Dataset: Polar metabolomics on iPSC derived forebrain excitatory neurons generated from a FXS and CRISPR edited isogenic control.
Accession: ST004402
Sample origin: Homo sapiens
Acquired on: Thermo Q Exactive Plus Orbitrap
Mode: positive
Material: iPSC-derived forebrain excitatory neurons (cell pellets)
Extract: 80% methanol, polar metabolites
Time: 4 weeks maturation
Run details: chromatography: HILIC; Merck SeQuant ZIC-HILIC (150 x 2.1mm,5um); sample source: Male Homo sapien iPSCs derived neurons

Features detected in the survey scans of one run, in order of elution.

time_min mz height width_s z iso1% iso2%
9.36 96.958 5.6e4 25 - - -
9.36 156.981 4.0e4 49 - - -
9.36 223.154 3.2e4 9 - - -
9.36 182.092 2.9e4 23 - - -
9.36 141.983 2.9e4 20 - - -
9.36 577.196 2.5e4 17 - - -
9.38 128.954 4.0e5 17 - - -
9.38 214.969 6.2e4 12 - - -
9.38 197.008 5.1e4 22 - - -
9.38 136.950 4.9e4 17 - - -
9.38 128.082 4.6e4 19 - - -
9.38 112.112 3.7e4 28 - - -
9.38 253.023 3.5e4 25 - - -
9.38 155.982 3.4e4 23 - - -
9.38 89.060 3.4e4 23 - - -
9.38 126.103 2.7e4 19 - - -
9.38 173.165 2.4e4 13 - - -
9.38 251.160 2.2e4 16 - - -
9.41 202.922 7.0e4 15 - - -
9.41 115.964 6.1e4 36 - - -
9.41 162.929 5.7e4 19 - - -
9.41 96.064 3.8e4 38 - - -
9.41 171.959 3.4e4 12 - - -
9.41 169.072 3.3e4 16 - - -
9.41 164.930 2.9e4 10 - - -
9.41 115.095 2.9e4 17 - - -
9.41 203.184 2.9e4 47 - - -
9.41 212.033 2.7e4 17 - - -
9.41 181.097 2.6e4 17 - - -
9.43 231.097 9.6e4 15 - - -
9.43 71.074 9.0e4 42 - - -
9.43 118.082 8.4e4 36 - - -
9.43 137.984 7.8e4 19 - - -
9.43 122.006 7.6e4 16 - - -
9.43 82.014 7.6e4 44 - - -
9.43 186.944 6.9e4 13 - - -
9.43 195.974 4.4e4 19 - - -
9.43 286.028 3.9e4 22 - - -
9.43 111.044 3.2e4 19 - - -
9.43 257.149 2.8e4 13 - - -
9.45 138.103 4.1e4 49 - - -
9.45 227.102 2.5e4 26 - - -
9.48 239.014 9.8e4 10 - - -
9.48 251.054 7.9e4 28 - - -
9.48 405.199 4.9e4 22 - - -
9.48 144.927 4.1e4 20 - - -
9.50 365.105 1.7e5 28 - - -
9.50 207.972 8.8e4 9 - - -
9.50 252.048 8.0e4 28 - - -
9.50 260.992 4.8e4 7 - - -
9.50 241.948 4.0e4 7 - - -
9.50 225.970 3.5e4 6 - - -
9.50 369.056 3.2e4 6 - - -
9.50 82.053 2.7e4 26 - - -
9.53 120.102 2.0e5 42 - - -
9.53 241.985 8.7e4 7 - - -
9.53 347.074 6.1e4 7 - - -
9.53 245.015 5.5e4 7 - - -
9.53 203.988 4.6e4 7 - - -
9.53 232.108 3.0e4 10 - - -
9.55 185.990 3.3e5 13 - - -
9.55 205.022 1.3e5 12 - - -
9.55 118.090 7.3e4 49 - - -
9.55 206.025 4.6e4 41 - - -
9.55 124.938 3.8e4 10 - - -
9.55 175.144 3.5e4 268 - - -
9.55 204.134 3.0e4 6 - - -
9.55 135.076 2.9e4 29 - - -
9.58 221.000 1.0e5 10 - - -
9.58 446.033 9.6e4 7 - - -
9.58 367.164 9.4e4 10 - - -
9.58 124.042 9.1e4 17 - - -
9.58 468.029 8.8e4 9 - - -
9.58 348.991 8.8e4 7 - - -
9.58 587.051 8.1e4 7 - - -
9.58 364.994 7.8e4 7 - - -
9.58 220.003 7.5e4 12 - - -
9.58 320.992 7.0e4 7 - - -
9.58 326.997 6.4e4 9 - - -
9.58 603.030 6.0e4 6 - - -
9.58 246.049 5.9e4 10 - - -
9.58 277.139 4.9e4 10 - - -
9.58 312.178 4.6e4 9 - - -
9.58 111.069 3.4e4 13 - - -
9.58 171.138 3.2e4 51 - - -
9.58 133.097 2.8e4 51 - - -
9.58 238.972 2.4e4 9 - - -
9.58 380.020 2.4e4 6 - - -
9.60 83.061 3.4e5 149 - - -
9.60 327.009 2.3e5 12 - - -
9.60 395.161 1.8e5 7 - - -
9.60 343.012 1.2e5 9 - - -
9.60 232.140 9.9e4 9 - - -
9.60 462.011 9.4e4 7 - - -
9.60 325.092 9.0e4 9 - - -
9.60 466.021 8.3e4 9 - - -
9.60 221.186 7.1e4 20 - - -
9.60 156.083 5.6e4 10 - - -
9.60 262.026 5.6e4 9 - - -
9.60 488.002 4.6e4 12 - - -
9.60 185.128 2.9e4 54 - - -
9.60 161.993 2.7e4 15 - - -
9.60 238.144 2.6e4 31 - - -
9.60 223.154 2.3e4 9 - - -
9.62 75.100 3.1e5 126 - - -
9.62 424.064 2.5e5 10 - - -
9.62 353.114 1.4e5 9 - - -
9.62 446.046 1.3e5 12 - - -
9.62 565.083 9.0e4 7 - - -
9.62 212.085 8.8e4 86 - - -
9.62 205.035 7.0e4 17 - - -
9.62 158.081 6.8e4 105 - - -
9.62 418.969 6.2e4 7 - - -
9.62 156.070 5.1e4 28 - - -
9.62 302.999 4.8e4 9 - - -
9.62 544.010 3.9e4 9 - - -
9.62 157.170 3.3e4 10 - - -
9.62 240.108 3.1e4 15 - - -
9.62 192.102 2.9e4 89 - - -
9.62 137.046 2.4e4 16 - - -
9.62 212.109 2.3e4 16 - - -
9.65 212.106 6.7e4 163 - - -
9.65 402.991 5.6e4 9 - - -
9.65 252.144 3.2e4 205 - - -
9.65 169.072 3.1e4 17 - - -
9.67 120.966 1.6e5 23 - - -
9.67 323.108 4.5e4 22 - - -
9.67 516.946 4.2e4 10 - - -
9.67 321.952 3.5e4 9 - - -
9.67 212.081 2.7e4 35 - - -
9.67 392.112 2.6e4 9 - - -
9.70 214.083 1.1e5 13 - - -
9.70 422.978 1.0e5 12 - - -
9.70 545.987 9.0e4 12 - - -
9.70 299.970 8.0e4 16 - - -
9.70 212.087 6.9e4 45 - - -
9.70 308.091 6.6e4 35 - - -
9.70 589.029 6.5e4 12 - - -
9.70 500.968 5.9e4 10 - - -
9.70 400.975 4.9e4 16 - - -
9.70 444.960 4.4e4 13 - - -
9.70 184.084 3.3e4 13 - - -
9.70 118.093 3.0e4 20 - - -
9.70 170.093 3.0e4 45 - - -
9.70 132.056 2.7e4 49 - - -
9.72 114.092 4.0e5 116 - - -
9.72 457.926 7.1e4 17 - - -
9.72 148.087 3.4e4 108 - - -
9.72 184.133 1.9e4 9 - - -
9.72 168.113 1.9e4 12 - - -
9.75 502.944 1.4e5 10 - - -
9.75 401.918 6.5e4 35 - - -
9.75 567.969 6.0e4 7 - - -
9.75 209.128 3.7e4 166 - - -
9.75 105.074 3.5e4 49 - - -
9.75 95.086 3.1e4 31 - - -
9.75 167.107 2.7e4 16 - - -
9.75 180.138 2.6e4 10 - - -
9.75 150.128 2.4e4 22 - - -
9.75 194.113 2.0e4 13 - - -
9.77 379.936 1.4e5 16 - - -
9.77 335.073 1.2e5 10 - - -
9.77 524.926 7.4e4 15 - - -
9.77 296.097 5.0e4 23 - - -
9.77 283.967 4.8e4 35 - - -
9.77 162.076 3.8e4 50 - - -
9.77 182.024 2.8e4 6 - - -
9.77 135.092 2.3e4 25 - - -
9.79 459.902 2.4e5 15 - - -
9.79 134.045 7.5e4 20 - - -
9.79 122.060 5.0e4 32 - - -
9.79 178.134 3.7e4 61 - - -
9.79 154.097 3.4e4 208 - - -
9.79 123.092 3.0e4 69 - - -
9.79 195.113 2.4e4 17 - - -
9.79 439.903 1.9e4 12 - - -
9.82 184.066 6.4e4 15 - - -
9.82 375.927 3.9e4 23 - - -
9.82 470.143 3.5e4 42 - - -
9.82 140.011 3.4e4 13 - - -
9.82 430.040 3.2e4 9 - - -
9.82 112.040 3.0e4 31 - - -
9.82 183.113 2.5e4 26 - - -
9.82 164.070 1.9e4 7 - - -
9.84 481.884 1.5e5 16 - - -
9.84 223.075 1.4e5 15 - - -
9.84 98.985 1.3e5 15 - - -
9.84 473.904 4.9e4 19 - - -
9.84 503.866 4.9e4 25 - - -
9.84 264.071 3.9e4 13 - - -
9.84 204.087 3.1e4 16 - - -
9.84 108.081 3.1e4 19 - - -
9.84 182.081 2.9e4 25 - - -
9.84 599.835 2.8e4 16 - - -
9.84 519.869 2.7e4 7 - - -
9.84 107.071 2.6e4 13 - - -
9.87 416.860 3.0e5 17 - - -
9.87 319.072 7.9e4 10 - - -
9.87 121.076 6.8e4 32 - - -
9.87 147.092 3.4e4 19 - - -
9.87 134.081 3.3e4 60 - - -
9.87 126.103 2.9e4 17 - - -
9.87 168.102 2.8e4 36 - - -
9.87 433.886 2.5e4 9 - - -
9.87 476.827 2.2e4 17 - - -
9.87 226.107 2.0e4 17 - - -
9.89 282.082 2.1e5 15 - - -
9.89 336.894 1.5e5 26 - - -
9.89 305.949 3.2e4 35 - - -
9.89 199.108 2.7e4 17 - - -
9.89 128.143 2.6e4 13 - - -
9.89 167.093 2.0e4 17 - - -
9.89 118.128 1.9e4 10 - - -
9.92 414.884 1.6e5 39 - - -
9.92 140.071 1.2e5 23 - - -
9.92 252.071 9.6e4 12 - - -
9.92 358.875 9.1e4 36 - - -
9.92 460.824 8.5e4 23 - - -
9.92 378.096 6.0e4 12 - - -
9.92 578.775 3.6e4 19 - - -
9.92 183.078 3.0e4 25 - - -
9.92 159.100 2.8e4 10 - - -
9.92 396.860 2.8e4 23 - - -
9.92 111.044 2.6e4 39 - - -
9.92 216.050 2.5e4 9 - - -
9.92 237.955 2.3e4 23 - - -
9.94 70.066 2.6e5 99 - - -
9.94 430.861 1.1e5 38 - - -
9.94 447.067 9.4e4 13 - - -
9.94 104.103 8.3e4 28 - - -
9.94 234.061 4.5e4 15 - - -
9.94 228.123 3.6e4 45 - - -
9.94 482.806 3.3e4 16 - - -
9.96 357.933 1.6e5 71 - - -
9.96 324.059 1.2e5 12 - - -
9.96 257.149 3.3e4 60 - - -
9.99 131.086 3.7e5 23 - - -
9.99 104.096 6.0e4 17 - - -
9.99 256.928 4.3e4 39 - - -
9.99 203.107 3.0e4 31 - - -
10.01 438.842 1.9e5 23 - - -
10.01 104.103 1.8e5 10 - - -
10.01 350.895 3.8e4 58 - - -
10.01 238.144 2.0e4 10 - - -
10.04 498.809 3.4e4 26 - - -
10.04 238.180 3.0e4 54 - - -
10.04 373.321 2.3e4 10 - - -
10.04 107.049 2.1e4 9 - - -
10.04 359.931 2.1e4 7 - - -
10.06 529.970 4.0e4 17 - - -
10.06 461.918 2.6e4 13 - - -
10.06 168.113 2.2e4 9 - - -
10.08 104.104 2.0e5 10 - - -
10.08 105.104 9.3e4 12 - - -
10.08 104.098 6.1e4 12 - - -
10.08 106.114 5.2e4 17 - - -
10.08 104.114 3.7e4 15 - - -
10.08 124.938 3.0e4 125 - - -
10.08 227.102 2.4e4 29 - - -
10.11 508.003 3.7e5 22 1 13 -
10.11 118.091 7.3e4 73 - - -
10.11 104.117 5.6e4 20 - - -
10.11 584.088 4.4e4 12 - - -
10.11 220.097 4.3e4 57 - - -
10.11 456.840 4.0e4 61 - - -
10.13 186.016 6.9e4 12 - - -
10.13 422.036 6.2e4 10 - - -
10.13 529.986 4.6e4 28 - - -
10.13 589.044 4.4e4 9 - - -
10.13 479.908 3.3e4 35 - - -
10.13 147.065 2.8e4 28 - - -
10.13 84.064 2.2e4 17 - - -
10.16 405.009 1.6e5 15 - - -
10.16 373.911 1.2e5 69 - - -
10.16 165.102 7.5e4 74 - - -
10.16 118.083 6.5e4 12 - - -
10.16 164.107 2.5e4 10 - - -
10.18 332.884 6.1e4 45 - - -
10.18 418.842 2.6e4 29 - - -
10.18 163.087 2.4e4 19 - - -
10.18 171.117 2.4e4 20 - - -
10.21 398.068 3.4e5 12 1 13 -
10.21 205.155 4.3e4 19 - - -
10.21 104.073 3.5e4 25 - - -
10.21 237.054 3.4e4 10 - - -
10.21 191.066 2.9e4 10 - - -
10.21 206.025 2.7e4 13 - - -
10.21 335.931 2.6e4 32 - - -
10.21 160.116 2.1e4 12 - - -
10.21 172.146 1.9e4 22 - - -
10.23 388.078 1.3e5 12 - - -
10.23 104.113 4.5e4 17 - - -
10.23 291.130 3.7e4 10 - - -
10.23 104.037 3.3e4 52 - - -
10.23 112.059 2.1e4 13 - - -
10.23 164.070 2.0e4 31 - - -
10.25 436.866 9.4e4 67 - - -
10.25 452.843 7.3e4 57 - - -
10.25 115.964 3.6e4 64 - - -
10.25 143.118 3.5e4 66 - - -
10.25 194.137 3.2e4 29 - - -
10.25 182.092 2.6e4 23 - - -
10.25 157.074 2.4e4 18 - - -
10.25 85.051 2.1e4 10 - - -
10.28 380.858 1.1e5 54 - - -
10.28 379.915 1.1e5 56 - - -
10.28 275.934 9.3e4 79 - - -
10.28 163.098 4.7e4 53 - - -
10.28 240.925 4.3e4 56 - - -
10.28 237.954 2.2e4 10 - - -
10.30 150.091 4.3e4 105 - - -
10.30 71.069 3.1e4 41 - - -
10.30 358.934 2.5e4 19 - - -
10.30 113.060 2.2e4 10 - - -
10.30 266.109 2.1e4 19 - - -
10.33 278.910 4.4e4 60 - - -
10.33 399.890 3.0e4 12 - - -
10.33 232.169 2.6e4 55 - - -
10.33 118.075 2.6e4 16 - - -
10.33 180.138 2.6e4 28 - - -
10.35 160.097 4.0e4 188 - - -
10.38 228.123 3.0e4 12 - - -
10.38 261.037 2.8e4 9 - - -
10.38 199.108 2.3e4 23 - - -
10.38 150.103 2.2e4 9 - - -
10.40 144.048 3.1e5 29 - - -
10.40 92.037 2.2e5 198 - - -
10.40 427.095 9.8e4 12 - - -
10.40 241.082 6.2e4 12 - - -
10.40 408.161 4.9e4 10 - - -
10.40 245.077 3.0e4 9 - - -
10.40 267.063 2.4e4 9 - - -
10.40 151.035 2.3e4 15 - - -
10.43 84.045 3.7e5 12 - - -
10.43 287.087 1.8e5 12 1 16 -
10.43 158.045 1.3e5 12 - - -
10.43 631.170 1.0e5 9 - - -
10.43 263.087 7.9e4 12 - - -
10.43 349.061 7.6e4 10 - - -
10.43 139.098 6.8e4 25 - - -
10.43 447.038 6.1e4 13 - - -
10.43 523.021 3.5e4 7 - - -
10.43 98.985 3.2e4 23 - - -
10.43 441.021 2.6e4 6 - - -
10.43 235.080 2.2e4 16 - - -
10.45 343.053 8.9e4 12 - - -
10.45 269.077 8.2e4 12 - - -
10.45 105.074 3.6e4 37 - - -
10.45 545.002 2.1e4 7 - - -
10.47 119.086 1.2e5 239 - - -
10.47 365.105 3.3e4 104 - - -
10.47 203.107 2.8e4 9 - - -
10.47 123.081 2.4e4 50 - - -
10.47 150.128 2.2e4 16 - - -
10.52 124.041 8.1e4 55 - - -
10.52 354.866 7.2e4 61 - - -
10.52 283.165 2.7e4 66 - - -
10.52 173.165 2.2e4 18 - - -
10.55 107.071 2.4e4 31 - - -
10.55 167.093 2.4e4 19 - - -
10.55 159.076 2.2e4 12 - - -
10.57 95.061 3.7e5 19 - - -
10.57 293.945 3.5e4 63 - - -
10.57 442.147 3.2e4 9 - - -
10.57 134.081 2.7e4 25 - - -
10.57 285.181 2.2e4 13 - - -
10.60 316.961 5.5e4 67 - - -
10.60 474.825 4.8e4 51 - - -
10.60 395.893 4.6e4 58 - - -
10.60 237.955 3.6e4 125 - - -
10.60 197.128 3.5e4 73 - - -
10.60 137.059 3.1e4 63 - - -
10.60 496.807 2.8e4 12 - - -
10.62 118.091 7.5e4 34 - - -
10.62 382.865 6.0e4 35 - - -
10.62 336.140 3.5e4 13 - - -
10.62 173.129 3.3e4 73 - - -
10.62 159.100 2.3e4 9 - - -
10.64 140.071 8.9e4 40 - - -
10.64 156.981 3.8e4 156 - - -
10.64 194.137 3.6e4 115 - - -
10.64 167.081 2.9e4 45 - - -
10.64 326.280 2.8e4 47 - - -
10.64 108.081 2.2e4 53 - - -
10.64 220.169 2.0e4 12 - - -
10.64 74.103 1.9e4 9 - - -
10.67 134.118 1.0e5 29 - - -
10.67 300.983 9.3e4 66 - - -
10.67 236.957 4.5e4 208 - - -
10.67 118.075 3.6e4 16 - - -
10.67 354.035 3.1e4 32 - - -
10.67 118.098 3.0e4 39 - - -
10.67 140.021 2.1e4 25 - - -
10.67 315.889 2.0e4 13 - - -
10.69 242.642 1.5e5 16 2 24 -
10.69 227.102 3.0e4 133 - - -
10.69 126.103 2.6e4 53 - - -
10.69 179.093 2.5e4 15 - - -
10.69 164.107 2.4e4 22 - - -
10.69 415.867 2.2e4 13 - - -
